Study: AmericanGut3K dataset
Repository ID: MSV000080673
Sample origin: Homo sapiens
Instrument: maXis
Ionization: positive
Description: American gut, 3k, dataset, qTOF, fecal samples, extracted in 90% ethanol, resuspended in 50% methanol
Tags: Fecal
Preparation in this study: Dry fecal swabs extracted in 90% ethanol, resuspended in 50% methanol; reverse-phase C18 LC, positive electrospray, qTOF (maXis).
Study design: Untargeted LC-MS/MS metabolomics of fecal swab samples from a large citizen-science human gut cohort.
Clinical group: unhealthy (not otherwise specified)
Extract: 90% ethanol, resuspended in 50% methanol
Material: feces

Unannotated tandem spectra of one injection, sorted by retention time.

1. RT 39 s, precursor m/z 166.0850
79.0502 4
84.9572 15
91.0533 3
95.0458 2
102.9684 2
103.0496 2
109.0638 2
120.0789 100
121.0814 3
124.0862 4
125.9858 3
133.9399 2
135.9762 3
142.9728 2
143.9923 6
149.9803 4
166.0866 35

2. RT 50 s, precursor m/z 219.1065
90.0511 38
132.9025 41
158.0025 40
184.8631 64
196.9927 31
200.1335 29
201.0375 55
204.9735 50
209.0196 41
217.1045 100
219.1031 41

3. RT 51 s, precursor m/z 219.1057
86.0963 23
113.9749 11
137.9765 16
149.0143 14
152.9302 13
178.0632 10
184.0893 9
186.9238 14
201.1280 11
213.9729 18
217.1032 61
219.1056 100

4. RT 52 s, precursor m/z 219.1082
86.0927 20
144.9652 25
177.9522 17
178.9015 15
217.0754 17
217.1056 100

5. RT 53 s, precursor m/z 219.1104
98.0213 27
116.9839 21
125.9870 27
130.9792 56
142.9999 45
151.9896 22
167.0127 55
195.9739 26
201.0740 27
202.1042 26
206.9301 31
217.1035 100

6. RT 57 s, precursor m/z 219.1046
177.0055 29
217.1021 100

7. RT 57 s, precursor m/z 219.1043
84.9594 10
116.9616 13
130.0518 17
131.9717 18
131.9995 12
143.0685 17
149.0112 18
152.9605 13
194.9319 17
195.0483 20
196.9128 11
196.9562 21
214.9271 22
215.9800 22
217.0760 20
217.1047 100

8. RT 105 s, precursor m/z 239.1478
89.0576 100
90.0621 11
133.0849 65
134.0876 3
151.0948 9
155.9695 4
177.1129 31
181.1583 6
195.1189 12
204.9942 5
214.9852 4
221.1162 7
222.1299 5
227.8739 6
239.1449 90

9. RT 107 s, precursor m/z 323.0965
145.0141 6
153.8933 10
162.9137 9
163.0255 9
163.7946 6
165.9025 6
170.1017 6
178.0729 7
189.0431 16
204.0257 11
207.0498 44
225.0690 8
243.8219 6
248.9578 7
250.8064 11
251.0807 15
252.0860 6
274.9151 6
277.0930 100
278.0906 12
282.8926 5
283.8249 9
285.0465 14
295.1046 50
300.9258 6
305.7904 7
306.0935 10
323.1002 6

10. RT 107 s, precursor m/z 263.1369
116.0726 3
222.0321 2
261.1290 100
263.1365 29

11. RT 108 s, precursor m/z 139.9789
100.9907 46
116.9617 54
119.0020 30
122.0401 32
126.0415 100
135.0485 39
139.9787 21

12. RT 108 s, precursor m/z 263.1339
85.0065 3
121.8606 3
123.0810 3
132.0025 3
174.8153 3
198.9907 4
204.9450 3
256.8918 2
258.9930 2
261.0557 3
261.1300 100
263.1343 57

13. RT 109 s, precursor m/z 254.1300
79.0528 5
87.0415 10
89.0566 57
96.9837 4
103.0363 51
119.0660 4
121.0831 24
131.0702 13
132.0750 4
133.0842 69
134.0820 6
151.0940 9
163.0914 4
164.0970 5
177.0018 4
177.1128 14
195.1234 4
207.1215 14
208.1265 4
209.0984 8
220.9228 5
221.1382 4
233.0376 4
235.1150 4
239.1483 100
250.0298 7
252.1392 5
254.1278 5

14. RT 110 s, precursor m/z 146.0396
84.9572 15
113.0297 20
118.0714 11
124.0323 24
126.0408 33
135.0518 43
146.0394 100

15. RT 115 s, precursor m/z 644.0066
335.1872 6
357.1777 6
374.9129 7
381.0495 6
390.9029 9
434.9386 5
441.9113 7
467.0996 10
519.9877 10
532.9169 9
567.7278 8
568.9890 8
582.8895 8
599.1069 5
601.2991 9
601.8079 6
602.0403 8
622.0339 7
641.0073 6
642.4274 6
642.4911 13
644.0123 100

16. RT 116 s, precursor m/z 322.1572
168.1945 7
178.0697 8
182.9060 10
189.0463 12
190.9051 10
255.8834 7
258.0815 12
261.9650 9
272.0967 8
278.8784 10
282.9792 11
284.9528 12
294.9818 20
297.9489 11
303.1447 100
304.1495 52
304.8835 10
305.1422 13
310.9653 11
320.1149 10
322.1607 46

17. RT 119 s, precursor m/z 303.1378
113.0608 8
151.0368 8
185.0242 6
206.9525 9
253.1165 10
254.8962 6
256.9884 8
262.9805 6
273.1539 7
275.1145 5
279.0209 5
285.1651 8
303.1404 100

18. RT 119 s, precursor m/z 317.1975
87.0409 100
131.0709 21
140.0784 7
149.0583 14
175.0940 28
176.0977 21
176.9335 4
196.1076 4
234.9651 6
245.1399 10
255.2345 5
257.9917 6
259.1771 6
263.1457 53
266.9537 4
281.1625 7
281.2249 5
282.9680 7
303.1368 5
306.9309 8
315.1826 9

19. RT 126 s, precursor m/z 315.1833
87.0414 37
88.0412 10
89.0601 8
103.0371 69
106.0353 8
131.0679 6
133.0853 18
147.0641 42
148.0706 6
149.0581 7
175.0971 19
176.0646 6
177.1071 6
191.0836 11
192.0887 5
207.1164 6
216.1235 8
223.0410 6
255.1661 9
263.1467 16
263.9282 6
279.1072 11
279.1438 100
281.1479 15
284.8458 7
294.0077 6
297.1214 10
297.1503 32

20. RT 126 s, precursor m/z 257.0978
84.0782 3
85.0962 4
98.0550 4
127.0056 5
133.0313 3
143.9966 4
195.0277 6
197.1017 3
216.1051 5
223.9538 4
233.9857 3
234.9637 3
235.0285 3
237.9320 4
239.1485 8
240.0667 4
240.9088 5
243.8591 3
257.0977 100

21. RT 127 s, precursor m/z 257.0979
141.0220 5
182.0109 4
192.0843 10
196.0818 6
199.0685 6
211.1026 5
221.1497 5
227.1054 7
232.9323 5
233.8955 5
239.1479 6
240.1536 13
248.9984 4
252.9856 6
257.0963 100

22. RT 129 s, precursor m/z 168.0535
84.9574 20
102.9671 7
113.0303 5
119.0043 4
123.0822 4
125.9817 10
126.9887 12
143.9986 9
144.0175 7
149.0210 5
150.9912 5
155.0495 6
162.0040 6
168.0543 100

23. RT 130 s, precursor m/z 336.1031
100.0740 27
100.9897 26
133.0191 22
137.1328 36
152.0682 23
176.9447 37
177.0396 49
189.0415 30
195.0517 55
206.0194 26
213.0593 26
221.0708 66
223.0229 44
225.0472 28
231.0526 29
233.0745 26
244.0865 23
247.0788 44
251.0814 100
252.0809 44
260.9786 31
275.0529 34
275.1060 24
277.0976 28
293.0582 26
294.9304 32
312.1213 35
334.1112 66

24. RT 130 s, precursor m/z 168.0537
80.9428 1
84.9586 15
102.9651 2
117.0719 2
123.0428 1
125.9842 3
126.0458 8
126.9633 1
139.0510 20
140.9503 1
143.9924 2
144.9645 1
144.9788 1
146.0409 2
148.0543 7
150.9876 1
151.0878 1
155.0480 1
156.0656 2
157.0591 2
162.0030 2
163.0234 2
168.0535 100

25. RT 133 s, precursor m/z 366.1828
88.9912 9
91.0525 12
133.0828 9
209.1842 7
221.0109 7
222.8682 8
236.9714 9
259.1181 8
277.0975 7
291.9514 8
306.1390 11
313.0576 11
321.1233 15
326.3093 7
331.1078 7
338.9614 6
340.2234 5
347.1108 11
347.1631 100
348.1676 18

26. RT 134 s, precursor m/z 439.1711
93.0683 9
163.0408 11
195.0425 10
202.8631 9
277.0071 7
287.1389 9
292.8902 8
301.0723 8
302.0371 8
310.9352 8
314.0144 9
332.0792 10
348.2711 8
349.1383 7
349.1859 36
374.9944 12
378.6751 11
386.8638 12
389.0265 9
391.0110 13
395.9875 11
396.3765 10
406.0148 9
409.8360 10
410.2372 10
426.9338 11
437.2019 9
439.1688 100

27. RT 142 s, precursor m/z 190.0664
87.0400 7
112.9909 5
126.0410 7
139.0501 23
148.0543 18
161.0614 16
163.0188 8
166.9469 6
190.0651 100

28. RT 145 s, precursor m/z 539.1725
131.0727 5
136.0083 4
142.9354 3
192.0183 3
195.0616 4
233.9183 4
239.0914 6
287.1485 3
318.9019 3
319.1671 5
332.0143 4
332.1231 3
338.9180 5
353.1356 3
417.9749 4
419.2233 5
420.2292 3
431.9087 4
441.2478 3
449.0461 3
451.4944 5
466.9581 5
467.0271 4
479.9719 5
481.2555 4
512.6998 3
537.2036 3
539.1740 100

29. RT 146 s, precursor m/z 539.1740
80.9474 3
82.0354 4
157.0409 3
195.0578 4
204.0747 4
218.0895 3
237.0739 4
239.0905 5
245.0049 3
246.0178 4
258.1422 5
270.9999 4
281.0918 4
284.1313 3
287.1016 4
295.0456 4
401.8104 4
404.9221 4
412.7502 4
419.2268 9
420.2268 6
432.3906 4
437.2398 6
441.0258 4
522.9786 4
524.2504 4
536.6566 4
539.1736 100

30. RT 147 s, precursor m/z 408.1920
115.9625 3
149.0655 3
217.0658 3
258.2311 3
261.1277 3
267.2543 3
277.0988 3
305.1541 5
331.1697 3
339.2148 3
349.1872 3
363.1631 19
384.2732 3
406.1469 3
408.1902 100

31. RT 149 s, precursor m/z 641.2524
89.0579 18
133.0842 23
156.0106 12
157.0135 2
177.1101 13
221.1351 3
265.1667 3
271.0318 19
272.0332 3
273.0256 3
283.1787 2
371.2274 100
372.2318 19
373.2305 2

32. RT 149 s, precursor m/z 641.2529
89.0577 19
133.0835 25
156.0097 12
177.1102 8
178.1171 3
271.0305 14
272.0320 3
371.2261 100
372.2289 14

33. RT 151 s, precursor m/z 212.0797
86.0939 6
99.0770 6
113.0332 8
117.0658 5
125.9810 3
132.0656 6
139.0476 7
145.0215 8
146.0404 11
148.0512 12
150.9333 6
158.9959 6
161.0645 5
171.9769 5
174.0712 8
181.0602 8
183.0766 15
184.0722 5
189.0437 5
190.0660 6
190.9374 5
194.1145 5
212.0780 100

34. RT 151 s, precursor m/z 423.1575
84.0819 3
93.0686 3
97.0634 4
189.0434 3
199.0263 5
203.0538 3
207.0516 6
222.0737 3
233.0700 7
240.9042 4
244.1234 3
251.0795 5
287.0333 4
305.1539 9
306.1596 3
319.1234 4
331.2118 4
335.1403 4
363.1573 17
364.0233 3
364.1691 6
372.1468 4
375.1673 3
377.1337 3
420.8579 4
421.0878 3
421.1665 100
423.1575 94

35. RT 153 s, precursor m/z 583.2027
166.9971 7
173.0941 6
191.0971 7
235.0706 5
267.0629 9
271.0327 5
327.1475 5
334.1016 6
368.1525 6
376.7532 5
406.9984 6
463.2506 11
467.5584 5
474.3633 5
481.2547 14
483.2560 5
484.2830 5
501.0655 5
501.1320 6
504.7475 6
526.4451 9
541.0904 8
567.2338 7
567.2725 7
580.1787 6
581.1815 6
581.2341 8
583.2035 100

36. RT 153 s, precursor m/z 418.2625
87.0436 51
89.0649 28
103.0376 100
119.0776 23
133.0857 17
147.0640 30
161.0213 20
191.0893 24
218.1427 24
230.1085 28
234.1783 26
265.0687 24
275.1534 25
279.1475 20
283.8712 22
327.0809 19
327.1623 22
350.8803 20
351.1993 35
351.9207 22
354.1900 34
354.2253 19
363.1752 51
376.1523 23
389.0072 17
399.1836 91
401.1956 29
416.7235 25

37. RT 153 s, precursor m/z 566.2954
81.0671 9
84.0432 8
88.0487 15
135.0204 12
136.0229 9
145.0152 9
154.9922 13
177.0488 10
177.1121 15
179.0471 10
211.0197 9
323.0514 9
415.2216 9
437.1839 10
449.7979 10
453.1985 9
461.1448 9
467.1807 9
481.1931 10
481.2757 25
503.0586 10
510.2993 10
545.1345 10
546.2653 10
549.2684 100
550.2877 26
551.7822 11
564.2778 9

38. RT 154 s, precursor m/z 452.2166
87.0402 3
104.1055 3
127.0312 2
144.0023 3
177.1094 3
184.7880 4
210.9892 2
214.0358 3
237.0706 2
271.9227 3
275.1157 3
293.1123 3
319.1055 3
319.1320 4
347.4114 3
351.9749 3
360.0488 3
362.0050 4
363.1586 5
403.0229 3
403.9199 4
407.1913 6
424.9888 3
433.9004 3
435.2189 4
450.1634 3
450.2147 3
452.2176 100

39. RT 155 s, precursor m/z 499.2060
153.0604 2
181.0395 2
189.0487 5
207.0528 8
225.0590 4
233.0643 6
234.0837 3
251.0768 18
259.0880 2
269.0907 3
277.0922 15
295.1020 3
319.0190 2
321.1231 8
348.1372 2
358.0226 3
365.1475 4
366.1570 2
380.8066 3
409.1746 11
410.1643 4
429.0277 2
437.2409 4
453.1991 100
454.2042 21
455.2072 6
479.2420 5
497.2526 20

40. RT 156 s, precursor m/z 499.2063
86.0679 4
124.9892 4
145.0151 4
189.0434 5
207.0532 14
225.0612 3
233.0662 16
251.0790 20
277.0957 11
295.1127 6
307.9377 4
321.1171 7
365.1440 6
366.1331 4
409.1667 7
410.1852 5
415.2490 4
422.0721 4
437.2458 5
452.9554 4
453.1339 4
453.1998 100
453.2588 4
454.2017 19
455.2055 7
479.2427 8
480.2448 5
497.2602 29

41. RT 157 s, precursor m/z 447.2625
87.0415 10
89.0580 33
103.0372 46
119.0682 2
131.0677 7
133.0849 30
147.0633 6
175.0961 5
177.1127 16
191.0912 4
219.1219 3
221.1367 6
235.1194 7
251.1494 2
279.1486 5
327.1945 2
383.2308 7
385.2007 3
393.2078 10
411.2205 6
429.1792 2
429.2324 100
430.2340 23
431.2486 3
447.2610 10

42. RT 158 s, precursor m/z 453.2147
393.2080 11
394.2129 3
451.2142 100
453.2143 9

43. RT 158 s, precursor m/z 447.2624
87.0423 4
89.0579 25
103.0374 29
131.0673 3
133.0848 27
134.0866 3
147.0638 6
163.0933 2
175.0943 5
177.1107 14
191.0883 7
221.1327 4
235.1141 7
265.1607 4
279.1405 4
283.1707 2
324.1759 3
383.2297 6
385.2173 2
393.2086 9
411.2137 3
429.2322 100
430.2344 25
431.2393 5
447.2572 10

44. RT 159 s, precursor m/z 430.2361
87.0431 6
89.0582 42
103.0367 12
131.0705 3
133.0843 50
134.0875 3
147.0647 3
175.0936 2
177.1107 18
221.1364 9
235.1177 2
265.1666 3
327.2025 4
371.2254 3
385.2092 2
415.2531 100
416.2570 8

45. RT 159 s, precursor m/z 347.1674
81.0619 3
151.1126 2
155.0370 3
165.1276 3
172.9997 3
173.0970 4
177.0576 3
225.0508 3
251.0816 3
282.9830 4
283.3085 5
284.9672 4
298.0491 3
301.0858 4
305.0461 3
321.9059 3
330.0814 2
336.1021 5
337.3887 5
340.1889 6
345.1503 17
347.1642 100

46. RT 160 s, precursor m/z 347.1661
89.0566 6
117.9942 6
143.0558 10
155.0826 8
161.0969 9
162.0966 12
163.0256 7
195.0762 8
197.1223 6
216.0972 8
221.0152 8
228.8418 6
242.1258 12
242.9743 6
249.1132 10
250.9753 13
257.0436 10
269.0695 7
273.1499 8
276.9521 8
293.8734 11
299.0489 7
301.0542 10
321.1320 10
328.1931 7
334.9028 6
345.1574 15
347.1665 100

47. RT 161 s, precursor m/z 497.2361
495.2412 100
497.2355 51

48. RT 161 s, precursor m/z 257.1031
89.0625 10
103.0726 8
117.9722 9
118.0957 7
147.0382 53
148.0353 9
158.9915 7
159.9759 7
160.0440 32
160.9942 12
163.0258 8
179.0027 7
182.0587 9
183.0508 10
183.0766 13
203.0242 7
204.0727 22
205.0164 16
219.2049 9
223.0917 10
234.0905 9
235.0881 24
236.0862 9
247.0517 15
248.0518 8
248.0801 8
249.0490 10
257.1015 100

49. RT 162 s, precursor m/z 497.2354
437.2350 4
495.2406 100
497.2373 37

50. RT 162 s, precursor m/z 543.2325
181.0378 4
205.0442 3
207.0520 9
233.0708 10
235.0787 3
251.0786 5
259.0916 10
277.0952 14
303.1116 5
321.1235 5
365.1698 3
409.1773 6
442.4404 4
442.5083 3
453.1960 9
455.2092 4
481.2672 5
496.8700 3
496.9898 3
497.1478 3
497.2240 100
498.2342 23
499.2267 7
500.6942 4
523.2674 5
540.2734 6
541.2812 18
543.2272 7

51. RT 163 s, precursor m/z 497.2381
437.2339 9
438.2364 2
495.2406 100
497.2379 14
